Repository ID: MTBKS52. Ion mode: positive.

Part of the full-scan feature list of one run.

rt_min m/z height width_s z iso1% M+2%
8.94 125.966 8.1e0 5 - - -
8.94 182.200 6.1e0 3 - - -
8.95 102.095 1.9e1 4 - - -
8.95 117.957 8.1e0 4 - - -
8.96 128.952 4.5e1 5 - - -
8.96 111.518 1.2e1 5 - - -
8.96 112.961 1.2e1 4 - - -
8.96 139.993 2.1e1 5 - - -
8.96 115.970 1.9e1 7 - - -
8.97 182.990 3.9e1 3 - - -
8.97 185.989 1.7e1 7 - - -
8.99 169.980 1.7e1 5 - - -
8.99 113.021 1.1e1 9 - - -
8.99 114.974 1.1e1 4 - - -
9.00 201.011 3.3e1 3 - - -
9.00 425.154 1.4e1 4 - - -
9.01 111.985 1.8e1 10 - - -
9.01 101.066 5.5e0 6 - - -
9.02 474.252 4.5e1 20 - - -
9.02 303.889 8.1e0 4 - - -
9.03 112.967 1.1e1 3 - - -
9.03 100.017 7.1e0 7 - - -
9.03 101.074 7.1e0 5 - - -
9.04 102.031 7.1e0 3 - - -
9.05 121.068 3.6e1 10 - - -
9.06 404.216 2.7e1 6 - - -
9.06 241.886 1.5e1 4 - - -
9.07 130.971 4.3e1 20 - - -
9.07 113.016 1.0e1 4 - - -
9.07 101.075 8.0e0 2 - - -
9.07 202.015 6.1e0 5 - - -
9.07 110.523 6.1e0 4 - - -
9.08 142.969 1.2e1 7 - - -
9.10 410.172 1.6e1 7 - - -
9.10 149.957 9.1e0 8 - - -
9.13 128.957 4.3e1 20 - - -
9.13 117.954 1.2e1 4 - - -
9.13 126.972 8.1e0 6 - - -
9.13 100.015 7.0e0 9 - - -
9.14 111.982 1.8e1 10 - - -
9.14 100.009 6.2e0 5 - - -
9.15 130.013 6.1e0 3 - - -
9.16 389.190 2.3e1 6 - - -
9.16 112.522 1.5e1 11 - - -
9.18 182.988 3.4e1 3 - - -
9.18 139.990 2.8e1 11 - - -
9.18 112.517 1.4e1 5 - - -
9.18 154.997 3.4e1 9 - - -
9.18 115.969 2.0e1 9 - - -
9.18 169.985 1.6e1 4 - - -
9.18 137.993 7.9e0 6 - - -
9.19 111.527 1.1e1 5 - - -
9.20 186.963 3.5e1 11 - - -
9.20 433.250 2.8e1 8 - - -
9.20 153.021 6.1e0 5 - - -
9.21 201.010 2.9e1 6 - - -
9.21 102.094 2.4e1 15 - - -
9.23 419.229 2.7e1 3 - - -
9.23 143.967 1.5e1 4 - - -
9.23 105.074 3.3e1 5 - - -
9.24 121.068 2.7e1 5 - - -
9.26 466.227 3.1e1 3 - - -
9.26 159.970 1.4e1 9 - - -
9.26 184.989 1.3e1 4 - - -
9.26 140.995 9.1e0 8 - - -
9.28 112.523 7.6e0 3 - - -
9.29 100.017 9.1e0 4 - - -
9.29 111.522 1.7e1 15 - - -
9.30 201.013 3.6e1 18 - - -
9.31 113.017 1.0e1 4 - - -
9.32 155.002 4.3e1 38 - - -
9.32 101.071 7.1e0 10 - - -
9.33 143.965 1.7e1 6 - - -
9.33 137.989 1.0e1 2 - - -
9.34 169.982 1.3e1 6 - - -
9.37 182.991 3.9e1 4 - - -
9.37 115.969 1.7e1 9 - - -
9.38 139.990 2.3e1 4 - - -
9.38 241.889 1.6e1 5 - - -
9.38 147.968 6.1e0 3 - - -
9.39 100.010 1.0e1 4 - - -
9.41 100.512 2.5e1 17 - - -
9.42 143.958 1.7e1 7 - - -
9.43 184.989 2.0e1 10 - - -
9.43 112.964 1.1e1 4 - - -
9.43 236.954 9.1e0 5 - - -
9.45 169.982 1.6e1 8 - - -
9.45 243.886 6.6e0 4 - - -
9.46 159.973 1.3e1 12 - - -
9.46 130.017 8.1e0 4 - - -
9.46 165.986 8.1e0 5 - - -
9.46 156.987 7.2e0 4 - - -
9.46 147.971 6.1e0 4 - - -
9.47 100.015 9.1e0 4 - - -
9.50 117.962 1.4e1 10 - - -
9.50 140.992 1.2e1 3 - - -
9.51 113.016 1.0e1 5 - - -
9.54 110.020 3.4e1 21 - - -
9.54 114.976 8.1e0 5 - - -
9.56 112.525 7.1e0 6 - - -
9.57 100.015 9.1e0 5 - - -
9.57 223.988 6.1e0 8 - - -
9.57 239.894 6.1e0 4 - - -
9.60 142.989 9.7e0 6 - - -
9.61 165.990 8.1e0 6 - - -
9.62 130.974 3.1e1 2 - - -
9.63 137.985 6.1e0 4 - - -
9.64 117.964 9.1e0 3 - - -
9.64 171.994 9.1e0 5 - - -
9.65 186.966 3.9e1 6 - - -
9.65 158.009 1.2e1 10 - - -
9.65 102.030 8.0e0 4 - - -
9.66 130.971 3.8e1 7 - - -
9.66 100.013 1.2e1 6 - - -
9.67 143.960 1.7e1 11 - - -
9.67 111.983 2.3e1 12 - - -
9.68 184.986 2.4e1 3 - - -
9.68 140.996 1.0e1 4 - - -
9.69 241.888 2.7e1 12 - - -
9.69 111.523 2.0e1 25 - - -
9.69 169.983 1.7e1 4 - - -
9.70 182.986 3.8e1 17 - - -
9.70 112.519 1.2e1 7 - - -
9.72 282.926 8.1e0 3 - - -
9.72 139.991 2.8e1 7 - - -
9.73 241.882 2.4e1 4 - - -
9.74 130.967 2.4e1 6 - - -
9.74 112.962 1.6e1 3 - - -
9.75 158.012 7.1e0 4 - - -
9.77 143.964 1.8e1 7 - - -
9.78 115.970 2.4e1 9 - - -
9.78 142.962 7.1e0 4 - - -
9.78 183.093 5.1e0 6 - - -
9.79 185.989 1.5e1 3 - - -
9.79 100.010 6.1e0 3 - - -
9.81 113.020 1.3e1 8 - - -
9.82 111.987 1.5e1 4 - - -
9.82 110.522 5.4e0 4 - - -
9.83 128.955 4.2e1 16 - - -
9.84 201.016 2.7e1 4 - - -
9.84 158.005 1.6e1 4 - - -
9.84 166.000 8.1e0 2 - - -
9.85 186.966 3.0e1 11 - - -
9.85 102.094 1.8e1 33 - - -
9.86 130.972 3.2e1 9 - - -
9.86 169.977 1.0e1 4 - - -
9.87 156.994 1.0e1 2 - - -
9.88 275.212 6.1e0 3 - - -
9.89 155.003 3.7e1 11 - - -
9.89 182.194 5.1e0 6 - - -
9.89 145.931 9.1e0 6 - - -
9.89 114.978 8.4e0 7 - - -
9.90 201.012 2.9e1 9 - - -
9.90 159.973 1.4e1 3 - - -
9.90 169.984 1.1e1 5 - - -
9.91 165.991 6.1e0 3 - - -
9.92 128.954 4.2e1 31 - - -
9.92 117.960 9.3e0 5 - - -
9.93 139.997 2.0e1 3 - - -
9.94 149.027 6.1e0 5 - - -
9.94 113.018 1.4e1 9 - - -
9.95 144.986 6.1e0 4 - - -
9.96 182.991 3.0e1 4 - - -
9.97 111.986 2.1e1 6 - - -
9.97 114.971 9.1e0 3 - - -
9.98 130.971 2.6e1 8 - - -
9.98 100.009 6.2e0 12 - - -
10.00 415.212 1.7e1 4 - - -
10.01 139.989 2.5e1 2 - - -
10.02 111.526 1.8e1 4 - - -
10.02 137.962 7.2e0 4 - - -
10.02 101.071 6.1e0 5 - - -
10.04 100.511 2.7e1 41 - - -
10.04 140.963 6.3e0 10 - - -
10.06 100.016 1.2e1 9 - - -
10.06 360.318 1.2e1 6 - - -
10.06 147.971 6.2e0 7 - - -
10.07 143.963 1.9e1 12 - - -
10.08 135.116 6.1e0 5 - - -
10.09 350.257 8.1e0 5 - - -
10.11 113.018 1.5e1 16 - - -
10.12 102.093 1.8e1 17 - - -
10.12 169.977 1.4e1 6 - - -
10.12 110.520 9.1e0 5 - - -
10.13 102.131 7.1e0 4 - - -
10.14 110.021 3.8e1 38 - - -
10.14 182.986 3.6e1 7 - - -
10.14 381.258 1.6e1 5 - - -
10.15 159.967 1.1e1 4 - - -
10.16 185.987 1.4e1 6 - - -
10.16 390.320 1.3e1 4 - - -
10.16 112.967 1.0e1 3 - - -
10.18 730.301 1.7e1 7 - - -
10.18 117.962 1.2e1 2 - - -
10.18 191.179 1.1e1 4 - - -
10.19 184.985 1.7e1 6 - - -
10.19 140.995 1.3e1 3 - - -
10.20 695.392 7.1e0 4 - - -
10.20 163.996 7.0e0 3 - - -
10.20 101.011 6.1e0 3 - - -
10.21 353.279 3.8e1 6 - - -
10.21 659.376 1.3e1 8 - - -
10.21 144.992 9.1e0 4 - - -
10.22 111.983 2.0e1 4 - - -
10.22 699.354 1.6e1 6 - - -
10.23 182.988 2.7e1 3 - - -
10.24 171.992 8.3e0 8 - - -
10.24 102.032 5.9e0 4 - - -
10.25 139.992 3.3e1 14 - - -
10.25 140.998 1.0e1 4 - - -
10.25 145.961 9.6e0 7 - - -
10.27 346.297 2.0e1 5 - - -
10.27 730.289 1.8e1 5 - - -
10.28 201.017 2.5e1 9 - - -
10.28 110.521 7.1e0 3 - - -
10.28 677.366 7.1e0 3 - - -
10.28 107.074 6.1e0 7 - - -
10.29 476.284 2.4e1 8 - - -
10.29 185.984 1.3e1 4 - - -
10.29 112.519 1.2e1 10 - - -
10.29 202.005 6.1e0 3 - - -
10.30 155.000 3.0e1 9 - - -
10.31 381.263 2.5e1 4 - - -
10.31 117.964 9.1e0 6 - - -
10.31 165.996 8.1e0 5 - - -
10.32 346.307 2.8e1 4 - - -
10.32 347.305 7.1e0 6 - - -
10.33 186.952 1.5e1 5 - - -
10.33 159.971 8.1e0 3 - - -
10.33 186.966 2.8e1 9 - - -
10.35 353.270 3.2e1 4 - - -
10.35 111.986 1.5e1 7 - - -
10.35 135.124 8.1e0 3 - - -
10.36 519.328 3.3e1 10 - - -
10.36 381.273 2.7e1 3 - - -
10.36 115.967 1.8e1 13 - - -
10.36 112.965 1.4e1 4 - - -
10.38 171.996 1.1e1 6 - - -
10.40 390.326 2.4e1 16 - - -
10.40 102.095 2.2e1 18 - - -
10.40 102.032 7.1e0 5 - - -
10.41 694.403 1.9e1 3 - - -
10.41 169.982 1.4e1 21 - - -
10.42 142.972 1.0e1 4 - - -
10.42 101.014 8.1e0 6 - - -
10.43 110.023 3.1e1 10 - - -
10.43 241.892 1.9e1 15 - - -
10.43 111.982 1.5e1 4 - - -
10.44 182.991 2.6e1 8 - - -
10.44 191.188 1.1e1 4 - - -
10.44 366.156 8.1e0 6 - - -
10.46 128.956 4.2e1 20 - - -
10.46 699.360 2.6e1 7 - - -
10.46 261.225 1.9e1 4 - - -
10.46 113.019 1.2e1 4 - - -
10.47 130.969 2.2e1 3 - - -
10.47 101.074 8.0e0 3 - - -
10.49 730.295 3.5e1 5 1 46 -
10.49 659.361 1.5e1 5 - - -
10.49 695.411 1.4e1 7 - - -
10.49 113.014 1.2e1 5 - - -
10.49 366.662 8.1e0 3 - - -
10.50 730.280 3.5e1 3 1 43 -
10.50 243.218 5.4e0 4 - - -
10.51 130.970 2.3e1 13 - - -
10.51 165.993 1.2e1 6 - - -
10.51 114.982 8.1e0 5 - - -
10.52 184.989 2.4e1 6 - - -
10.53 390.338 1.6e1 4 - - -
10.55 201.012 2.5e1 30 - - -
10.55 699.349 2.2e1 4 - - -
10.55 452.237 8.1e0 6 - - -
10.56 694.399 2.4e1 7 - - -
10.56 354.282 1.6e1 6 - - -
10.56 100.015 9.1e0 9 - - -
10.58 182.984 2.4e1 5 - - -
10.60 183.990 7.1e0 4 - - -
10.60 115.967 1.9e1 9 - - -
10.60 113.019 1.8e1 4 - - -
10.61 139.993 3.6e1 12 - - -
10.61 303.885 1.1e1 5 - - -
10.63 109.021 6.0e0 3 - - -
10.63 127.970 5.4e0 5 - - -
10.64 241.887 1.7e1 3 - - -
10.65 492.273 1.2e1 3 - - -
10.66 476.283 3.3e1 5 - - -
10.66 158.002 6.1e0 4 - - -
10.68 115.969 2.3e1 13 - - -
10.68 367.159 1.3e1 8 - - -
10.68 100.014 1.0e1 12 - - -
10.68 110.520 6.1e0 4 - - -
10.69 107.073 6.1e0 3 - - -
10.71 182.981 4.5e1 11 - - -
10.71 143.967 2.3e1 4 - - -
10.71 159.973 1.0e1 4 - - -
10.71 140.999 1.7e1 6 - - -
10.71 153.971 1.3e1 4 - - -
10.71 101.074 7.1e0 6 - - -
10.72 165.994 1.5e1 4 - - -
10.73 731.298 9.1e0 3 - - -
10.73 258.894 9.1e0 6 - - -
10.73 101.507 7.5e0 5 - - -
10.74 110.021 3.5e1 36 - - -
10.75 184.988 2.5e1 9 - - -
10.76 142.965 1.0e1 4 - - -
10.77 143.963 2.7e1 5 - - -
10.77 353.274 3.6e1 3 - - -
10.77 186.972 2.4e1 4 - - -
10.77 595.299 7.4e0 3 - - -
10.81 159.979 1.0e1 5 - - -
10.81 140.969 7.2e0 4 - - -
10.82 113.017 1.5e1 11 - - -
10.82 111.522 2.8e1 19 - - -
10.83 130.970 2.1e1 9 - - -
10.84 102.091 1.3e1 3 - - -
10.84 477.276 8.1e0 3 - - -
10.85 110.525 7.4e0 5 - - -
10.86 156.992 9.2e0 4 - - -
10.86 101.070 9.1e0 6 - - -
10.87 102.130 6.1e0 3 - - -
10.87 243.888 9.1e0 4 - - -
10.89 102.096 1.3e1 2 - - -
10.89 182.190 6.1e0 6 - - -
10.90 278.230 1.3e1 6 - - -
10.91 241.893 2.1e1 3 - - -
10.91 112.520 1.7e1 13 - - -
10.92 112.518 1.4e1 6 - - -
10.94 182.991 3.6e1 14 - - -
10.95 201.016 2.3e1 8 - - -
10.95 111.986 1.5e1 7 - - -
10.95 100.014 1.1e1 2 - - -
10.97 143.963 2.7e1 8 - - -
10.98 139.994 3.2e1 4 - - -
10.98 155.001 3.0e1 4 - - -
10.98 169.989 1.0e1 4 - - -
10.99 115.967 1.6e1 3 - - -
11.00 128.954 3.3e1 17 - - -
11.00 102.094 1.5e1 3 - - -
11.01 182.984 3.0e1 5 - - -
11.02 184.989 2.8e1 9 - - -
11.02 130.970 2.2e1 10 - - -
11.02 366.387 9.0e0 2 - - -
11.03 165.995 1.0e1 5 - - -
11.04 154.995 2.9e1 7 - - -
11.06 100.013 1.1e1 12 - - -
11.07 158.007 8.9e0 6 - - -
11.08 291.189 6.1e0 7 - - -
11.09 130.012 6.1e0 4 - - -
11.09 102.094 1.5e1 8 - - -
11.10 100.511 3.9e1 70 - - -
11.10 115.970 2.1e1 7 - - -
11.10 579.280 2.0e1 4 - - -
11.11 334.256 8.1e0 3 - - -
11.11 110.525 6.1e0 7 - - -
11.13 112.520 1.6e1 17 - - -
11.14 158.965 4.6e1 5 - - -
11.14 366.373 7.6e0 5 - - -
11.15 156.994 9.1e0 5 - - -
11.17 142.997 5.8e0 5 - - -
11.18 103.954 7.1e0 2 - - -
11.19 182.985 3.3e1 14 - - -
11.20 159.973 8.1e0 6 - - -
11.20 144.990 7.1e0 6 - - -
11.20 142.962 1.0e1 4 - - -
11.20 125.970 5.8e0 3 - - -
11.22 101.075 9.1e0 7 - - -
11.23 111.523 2.6e1 9 - - -
11.24 579.272 1.7e1 4 - - -
11.24 107.072 6.1e0 2 - - -
11.24 101.969 5.8e0 2 - - -
11.24 183.990 5.1e0 6 - - -
11.25 115.967 2.5e1 4 - - -
11.25 201.010 2.4e1 13 - - -
11.25 241.892 2.1e1 18 - - -
11.26 537.299 8.1e0 5 - - -
11.26 469.240 2.3e1 3 - - -
11.26 505.269 1.9e1 4 - - -
11.26 102.014 6.1e0 3 - - -
11.27 111.520 1.9e1 6 - - -
11.27 163.989 8.0e0 4 - - -
11.29 113.019 1.8e1 20 - - -
11.29 169.976 8.8e0 4 - - -
11.30 111.986 9.1e0 2 - - -
11.31 184.993 3.0e1 5 - - -
11.31 100.012 1.4e1 7 - - -
11.31 243.898 1.2e1 6 - - -
11.31 144.987 1.0e1 5 - - -
11.33 488.259 1.5e1 9 - - -
11.34 334.247 1.3e1 7 - - -
11.35 479.299 3.7e1 4 - - -
11.35 335.264 3.6e1 7 - - -
11.37 139.991 4.6e1 8 - - -
11.37 112.969 1.0e1 2 - - -
11.37 101.509 8.1e0 6 - - -
11.38 579.287 2.7e1 5 - - -
11.40 201.012 1.9e1 3 - - -
11.40 102.093 1.5e1 3 - - -
11.41 635.205 1.2e1 4 - - -
11.41 213.897 6.1e0 3 - - -
11.42 289.640 8.1e0 4 - - -
